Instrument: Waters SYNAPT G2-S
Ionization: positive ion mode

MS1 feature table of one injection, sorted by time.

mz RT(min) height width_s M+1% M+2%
109.101 4.17 3.7e3 13 - -
219.137 4.17 3.6e3 17 - -
185.116 4.17 3.4e3 28 - -
123.080 4.17 3.3e3 20 - -
163.111 4.17 2.9e3 28 - -
337.160 4.17 2.8e3 25 - -
295.150 4.17 2.8e3 17 - -
147.117 4.17 2.6e3 17 - -
133.101 4.17 2.5e3 17 - -
119.085 4.17 2.5e3 17 - -
429.170 4.23 1.0e5 12 - -
385.144 4.23 7.9e4 13 16 -
130.065 4.23 6.0e4 25 - -
209.114 4.23 1.0e4 20 - -
445.137 4.23 9.1e3 28 - -
254.138 4.23 6.5e3 17 - -
253.140 4.23 5.4e3 28 - -
407.126 4.23 4.9e3 25 - -
371.163 4.23 4.3e3 33 - -
149.132 4.23 4.2e3 15 - -
147.077 4.23 4.2e3 13 - -
125.096 4.23 3.5e3 20 - -
425.139 4.23 2.7e3 57 - -
477.170 4.23 2.5e3 21 - -
401.114 4.23 2.4e3 20 - -
207.098 4.30 2.6e3 33 - -
369.150 4.42 5.7e5 12 14 -
193.061 4.42 3.4e4 12 - -
311.147 4.42 2.0e4 20 - -
391.131 4.42 1.9e4 12 20 -
184.056 4.42 1.6e4 12 - -
293.136 4.42 1.3e4 12 - -
431.119 4.42 7.5e3 20 20 -
269.134 4.42 6.3e3 23 - -
177.054 4.50 4.4e3 20 - -
385.144 4.56 1.9e4 12 17 -
411.195 4.56 2.9e3 36 - -
291.119 4.56 2.9e3 23 - -
219.101 4.70 8.6e3 16 - -
239.070 4.70 3.3e3 16 - -
